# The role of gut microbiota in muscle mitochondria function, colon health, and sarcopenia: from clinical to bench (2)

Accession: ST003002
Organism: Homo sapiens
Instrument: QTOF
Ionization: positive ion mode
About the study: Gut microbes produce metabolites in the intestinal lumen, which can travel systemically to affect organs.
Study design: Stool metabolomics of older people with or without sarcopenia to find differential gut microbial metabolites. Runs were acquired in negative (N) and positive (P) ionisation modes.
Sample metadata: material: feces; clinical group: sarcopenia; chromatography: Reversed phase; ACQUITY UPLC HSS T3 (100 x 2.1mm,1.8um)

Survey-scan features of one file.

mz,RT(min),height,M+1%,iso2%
144.045,2.28,8.8e2,-,-
148.039,2.28,4.2e2,-,-
306.028,2.28,3.6e2,-,-
225.100,2.29,9.5e2,-,-
206.045,2.29,8.1e2,-,-
161.047,2.29,4.4e2,-,-
56.966,2.29,3.1e2,-,-
211.143,2.29,7.3e2,-,-
259.176,2.29,7.2e2,-,-
160.097,2.29,3.4e2,-,-
132.958,2.29,3.0e2,-,-
272.233,2.30,6.3e2,-,-
195.102,2.30,4.1e2,-,-
113.060,2.30,2.9e2,-,-
253.128,2.31,7.9e2,-,-
216.102,2.32,5.7e2,-,-
197.067,2.33,8.5e2,-,-
265.155,2.33,7.4e2,-,-
461.213,2.34,3.0e2,-,-
94.041,2.34,1.0e3,-,-
533.330,2.34,3.3e2,-,-
218.139,2.35,7.7e2,-,-
122.036,2.35,7.1e2,-,-
179.070,2.35,6.0e2,-,-
380.102,2.35,3.1e2,-,-
150.085,2.36,3.6e2,-,-
158.937,2.36,3.5e2,-,-
295.165,2.36,3.5e2,-,-
191.089,2.37,1.1e3,-,-
266.162,2.37,9.9e2,-,-
503.286,2.37,4.1e2,-,-
102.969,2.39,8.5e2,-,-
133.086,2.39,6.0e2,-,-
130.065,2.39,3.8e2,-,-
262.981,2.39,2.9e2,-,-
312.155,2.39,1.1e3,-,-
89.060,2.39,6.4e2,-,-
146.060,2.39,4.7e2,-,-
100.944,2.39,3.0e2,-,-
245.186,2.40,3.7e2,-,-
185.012,2.41,5.3e2,-,-
234.116,2.41,4.8e2,-,-
56.966,2.41,3.1e2,-,-
290.150,2.42,4.4e2,-,-
222.087,2.43,7.4e2,-,-
119.073,2.44,5.6e2,-,-
141.007,2.44,4.1e2,-,-
91.055,2.44,4.0e2,-,-
156.978,2.44,3.3e2,-,-
74.932,2.44,2.9e2,-,-
132.102,2.44,2.8e2,-,-
118.066,2.44,5.0e2,-,-
209.128,2.45,4.7e2,-,-
271.081,2.46,5.3e2,-,-
213.043,2.46,5.1e2,-,-
297.181,2.46,3.8e2,-,-
331.951,2.46,3.2e2,-,-
541.261,2.47,5.3e2,-,-
249.123,2.48,9.5e2,-,-
345.130,2.49,1.1e3,-,-
144.048,2.49,6.3e2,-,-
290.108,2.49,4.1e2,-,-
272.937,2.49,3.8e2,-,-
69.516,2.49,3.0e2,-,-
306.169,2.49,2.9e2,-,-
167.106,2.50,2.6e2,-,-
134.060,2.51,6.1e2,-,-
106.065,2.51,4.3e2,-,-
133.066,2.51,2.8e2,-,-
114.067,2.52,4.1e2,-,-
156.654,2.53,9.8e2,-,-
338.135,2.53,9.6e2,-,-
203.224,2.53,7.9e2,-,-
129.138,2.53,5.7e2,-,-
303.170,2.53,5.0e2,-,-
260.067,2.53,3.8e2,-,-
148.141,2.54,1.0e3,-,-
219.113,2.54,6.2e2,-,-
84.081,2.54,6.0e2,-,-
134.126,2.54,5.4e2,-,-
196.095,2.54,4.5e2,-,-
174.113,2.54,3.2e2,-,-
292.155,2.54,1.2e3,-,-
251.140,2.54,9.7e2,-,-
248.140,2.54,5.6e2,-,-
136.924,2.54,4.3e2,-,-
255.243,2.54,3.9e2,-,-
126.999,2.54,3.5e2,-,-
188.070,2.54,3.4e2,-,-
165.167,2.54,3.2e2,-,-
272.233,2.55,1.2e3,-,-
263.142,2.55,4.2e2,-,-
116.070,2.55,3.1e2,-,-
71.050,2.55,2.6e2,-,-
325.175,2.56,6.9e2,-,-
262.986,2.56,6.6e2,-,-
141.005,2.56,3.1e2,-,-
228.123,2.57,8.2e2,-,-
177.948,2.57,4.9e2,-,-
199.095,2.57,4.9e2,-,-
120.081,2.57,4.7e2,-,-
190.050,2.57,4.2e2,-,-
267.132,2.57,4.1e2,-,-
155.070,2.57,3.9e2,-,-
241.106,2.58,3.5e2,-,-
56.966,2.58,3.3e2,-,-
310.176,2.59,5.0e2,-,-
225.111,2.59,3.4e2,-,-
95.049,2.59,7.7e2,-,-
281.149,2.60,5.0e2,-,-
132.102,2.60,2.8e2,-,-
129.055,2.61,1.3e3,-,-
238.107,2.61,7.5e2,-,-
227.023,2.61,5.3e2,-,-
176.107,2.61,4.8e2,-,-
101.060,2.61,3.2e2,-,-
314.181,2.62,1.1e3,-,-
297.154,2.62,5.5e2,-,-
207.149,2.62,4.6e2,-,-
167.002,2.62,3.4e2,-,-
153.980,2.62,2.9e2,-,-
271.165,2.63,1.2e3,-,-
130.065,2.63,2.9e2,-,-
225.122,2.64,6.9e2,-,-
85.065,2.64,3.7e2,-,-
196.098,2.64,4.8e2,-,-
197.080,2.65,3.7e2,-,-
336.228,2.66,8.9e2,-,-
214.109,2.66,8.6e2,-,-
182.082,2.66,5.8e2,-,-
177.054,2.66,4.4e2,-,-
293.149,2.66,3.5e2,-,-
89.060,2.67,5.9e2,-,-
139.075,2.67,4.8e2,-,-
107.049,2.67,4.5e2,-,-
258.112,2.67,4.2e2,-,-
266.158,2.67,3.8e2,-,-
257.186,2.68,5.1e2,-,-
248.114,2.68,1.1e3,-,-
71.049,2.68,2.7e2,-,-
210.112,2.69,1.1e3,-,-
297.180,2.69,6.3e2,-,-
70.065,2.69,3.4e2,-,-
272.937,2.69,2.9e2,-,-
408.175,2.70,5.5e2,-,-
141.091,2.71,6.8e2,-,-
239.089,2.71,3.8e2,-,-
159.149,2.72,7.0e2,-,-
87.044,2.72,5.4e2,-,-
128.107,2.72,5.4e2,-,-
97.065,2.72,4.7e2,-,-
181.086,2.73,4.3e2,-,-
91.015,2.73,4.1e2,-,-
136.924,2.73,3.2e2,-,-
338.967,2.73,2.6e2,-,-
288.124,2.73,7.0e2,-,-
155.107,2.73,4.7e2,-,-
196.097,2.73,3.3e2,-,-
209.079,2.74,6.6e2,-,-
290.174,2.74,3.6e2,-,-
126.999,2.74,2.7e2,-,-
218.081,2.75,8.4e2,-,-
260.103,2.75,8.0e2,-,-
289.248,2.76,9.6e2,-,-
197.117,2.76,7.6e2,-,-
255.122,2.76,6.0e2,-,-
234.149,2.76,5.5e2,-,-
251.089,2.77,7.0e2,-,-
180.103,2.77,5.3e2,-,-
123.081,2.77,4.1e2,-,-
91.055,2.77,3.8e2,-,-
86.061,2.77,3.8e2,-,-
269.140,2.77,3.7e2,-,-
268.118,2.78,1.2e3,-,-
195.101,2.78,8.8e2,-,-
120.081,2.78,6.2e2,-,-
290.099,2.78,4.0e2,-,-
357.322,2.78,3.2e2,-,-
211.095,2.78,1.0e3,-,-
169.085,2.78,9.4e2,-,-
253.105,2.78,7.9e2,-,-
193.084,2.78,6.7e2,-,-
171.101,2.78,5.3e2,-,-
235.095,2.78,2.9e2,-,-
151.075,2.79,8.5e2,-,-
81.033,2.79,6.0e2,-,-
295.115,2.79,3.9e2,-,-
141.005,2.79,2.9e2,-,-
149.060,2.79,2.7e2,-,-
249.122,2.80,7.7e2,-,-
156.102,2.80,4.9e2,-,-
165.054,2.80,4.4e2,-,-
174.112,2.80,3.8e2,-,-
83.050,2.80,2.6e2,-,-
330.330,2.80,2.5e2,-,-
131.118,2.81,9.2e2,-,-
311.157,2.81,4.0e2,-,-
290.139,2.81,3.7e2,-,-
281.146,2.81,2.9e2,-,-
213.112,2.82,8.9e2,-,-
389.178,2.82,3.7e2,-,-
136.923,2.82,3.1e2,-,-
146.117,2.82,3.1e2,-,-
239.089,2.82,2.9e2,-,-
310.147,2.83,4.2e2,-,-
191.023,2.83,3.3e2,-,-
318.201,2.83,3.1e2,-,-
221.068,2.83,7.9e2,-,-
238.071,2.83,5.7e2,-,-
229.098,2.83,5.0e2,-,-
362.196,2.83,4.9e2,-,-
297.131,2.83,2.6e2,-,-
146.060,2.84,9.2e2,-,-
118.086,2.84,4.3e2,-,-
262.981,2.84,4.1e2,-,-
165.131,2.84,2.5e2,-,-
293.149,2.85,1.2e3,-,-
315.132,2.85,1.1e3,-,-
358.207,2.85,1.0e3,-,-
256.191,2.85,4.8e2,-,-
107.967,2.85,3.1e2,-,-
130.065,2.85,2.7e2,-,-
363.163,2.86,1.1e3,-,-
290.175,2.86,7.8e2,-,-
369.322,2.86,4.1e2,-,-
350.233,2.86,3.9e2,-,-
246.190,2.87,3.5e2,-,-
74.932,2.87,3.4e2,-,-
221.165,2.88,8.3e2,-,-
98.962,2.88,3.7e2,-,-
247.144,2.88,3.7e2,-,-
199.181,2.88,1.2e3,-,-
212.092,2.88,3.7e2,-,-
167.070,2.88,2.8e2,-,-
289.939,2.89,3.3e2,-,-
530.281,2.90,7.5e2,-,-
107.049,2.90,3.0e2,-,-
291.174,2.91,1.2e3,-,-
126.022,2.91,4.2e2,-,-
325.175,2.92,5.2e2,-,-
144.081,2.93,8.1e2,-,-
145.007,2.93,3.7e2,-,-
191.022,2.93,3.1e2,-,-
171.094,2.93,1.0e3,-,-
337.186,2.93,8.4e2,-,-
234.133,2.93,5.6e2,-,-
303.134,2.93,4.5e2,-,-
91.015,2.93,3.1e2,-,-
338.967,2.93,3.1e2,-,-
217.097,2.94,5.1e2,-,-
153.091,2.95,1.2e3,-,-
127.075,2.95,5.7e2,-,-
263.138,2.95,5.6e2,-,-
188.107,2.95,5.5e2,-,-
144.102,2.95,2.9e2,-,-
238.108,2.96,4.4e2,-,-
243.121,2.96,4.2e2,-,-
170.153,2.96,4.1e2,-,-
281.099,2.96,3.2e2,-,-
296.161,2.97,8.2e2,-,-
266.175,2.97,4.8e2,-,-
237.111,2.97,4.7e2,-,-
235.095,2.97,3.7e2,-,-
71.050,2.97,3.2e2,-,-
295.161,2.97,2.7e2,-,-
179.107,2.97,2.6e2,-,-
93.070,2.98,4.8e2,-,-
139.075,2.98,4.5e2,-,-
74.932,2.98,2.5e2,-,-
159.992,2.98,4.6e2,-,-
171.101,2.99,5.5e2,-,-
251.129,2.99,5.1e2,-,-
273.191,2.99,4.5e2,-,-
149.060,3.00,8.5e2,-,-
174.112,3.00,3.1e2,-,-
189.053,3.01,6.5e2,-,-
167.070,3.01,4.7e2,-,-
304.166,3.01,3.7e2,-,-
279.169,3.01,3.5e2,-,-
85.029,3.01,3.3e2,-,-
246.124,3.02,1.2e3,-,-
411.222,3.02,7.0e2,-,-
587.302,3.02,6.6e2,-,-
185.128,3.02,5.4e2,-,-
114.067,3.02,3.8e2,-,-
149.096,3.02,3.4e2,-,-
265.105,3.03,1.1e3,-,-
113.096,3.03,1.0e3,-,-
95.086,3.03,6.6e2,-,-
264.071,3.03,6.4e2,-,-
313.128,3.03,5.3e2,-,-
113.986,3.03,5.2e2,-,-
305.046,3.03,3.2e2,-,-
229.062,3.04,9.2e2,-,-
207.078,3.04,8.6e2,-,-
109.064,3.04,6.4e2,-,-
283.065,3.04,5.5e2,-,-
274.179,3.04,5.0e2,-,-
111.080,3.04,4.1e2,-,-
267.121,3.05,1.2e3,-,-
269.137,3.05,6.8e2,-,-
269.174,3.05,5.2e2,-,-
309.131,3.05,5.0e2,-,-
239.089,3.05,3.5e2,-,-
269.098,3.05,2.9e2,-,-
402.233,3.06,1.1e3,-,-
407.188,3.06,7.0e2,-,-
203.032,3.07,7.4e2,-,-
204.138,3.07,4.0e2,-,-
241.106,3.07,3.2e2,-,-
446.228,3.08,1.0e3,-,-
214.086,3.08,9.5e2,-,-
243.018,3.08,5.9e2,-,-
143.073,3.08,3.6e2,-,-
184.170,3.08,1.1e3,-,-
72.081,3.08,9.7e2,-,-
146.165,3.08,7.4e2,-,-
168.033,3.08,7.3e2,-,-
284.995,3.08,6.3e2,-,-
168.081,3.08,4.8e2,-,-
146.117,3.08,3.5e2,-,-
279.170,3.09,1.1e3,-,-
187.028,3.09,7.1e2,-,-
201.993,3.09,5.9e2,-,-
209.009,3.09,5.1e2,-,-
144.081,3.09,4.9e2,-,-
131.930,3.09,3.9e2,-,-
136.923,3.10,4.7e2,-,-
84.081,3.10,4.2e2,-,-
120.080,3.10,3.9e2,-,-
70.066,3.10,3.5e2,-,-
271.115,3.10,3.2e2,-,-
227.127,3.11,1.2e3,-,-
107.086,3.11,4.6e2,-,-
179.107,3.11,3.8e2,-,-
99.044,3.12,1.1e3,-,-
249.111,3.12,4.7e2,-,-
126.022,3.12,3.2e2,-,-
105.070,3.12,2.7e2,-,-
281.099,3.12,2.6e2,-,-
238.144,3.13,8.1e2,-,-
169.122,3.13,5.5e2,-,-
311.146,3.13,4.2e2,-,-
107.049,3.13,3.8e2,-,-
248.139,3.13,3.6e2,-,-
136.924,3.13,3.0e2,-,-
207.101,3.13,1.3e3,-,-
68.995,3.13,3.8e2,-,-
79.055,3.14,5.0e2,-,-
123.081,3.14,4.1e2,-,-
77.039,3.15,3.2e2,-,-
209.117,3.16,1.0e3,-,-
215.126,3.16,5.9e2,-,-
269.175,3.16,4.7e2,-,-
130.065,3.16,3.4e2,-,-
91.015,3.16,2.9e2,-,-
244.097,3.17,4.7e2,-,-
111.044,3.17,3.7e2,-,-
307.165,3.17,3.4e2,-,-
308.130,3.18,3.7e2,-,-
252.123,3.18,7.7e2,-,-
248.163,3.18,5.6e2,-,-
493.204,3.18,5.3e2,-,-
370.642,3.18,5.2e2,-,-
86.061,3.18,4.4e2,-,-
85.029,3.18,3.6e2,-,-
277.105,3.19,8.2e2,-,-
455.248,3.19,6.9e2,-,-
342.169,3.19,6.3e2,-,-
137.096,3.20,4.3e2,-,-
232.003,3.20,3.7e2,-,-
83.050,3.20,3.2e2,-,-
307.115,3.20,3.0e2,-,-
69.995,3.21,3.7e2,-,-
223.095,3.22,8.2e2,-,-
81.070,3.22,8.2e2,-,-
85.065,3.22,4.5e2,-,-
275.139,3.22,4.3e2,-,-
283.114,3.22,4.3e2,-,-
327.140,3.22,3.9e2,-,-
67.054,3.22,2.7e2,-,-
340.259,3.22,1.3e3,-,-
302.197,3.22,5.7e2,-,-
243.116,3.22,4.1e2,-,-
223.128,3.22,3.1e2,-,-
446.259,3.23,7.2e2,-,-
241.099,3.23,6.3e2,-,-
451.215,3.23,6.1e2,-,-
362.241,3.23,5.3e2,-,-
181.123,3.23,3.9e2,-,-
125.025,3.23,3.5e2,-,-
126.999,3.23,2.5e2,-,-
158.118,3.24,1.0e3,-,-
415.253,3.24,9.6e2,-,-
262.143,3.24,7.1e2,-,-
71.049,3.24,2.8e2,-,-
237.157,3.25,7.2e2,-,-
145.133,3.25,4.1e2,-,-
130.159,3.25,3.9e2,-,-
186.173,3.26,1.0e3,-,-
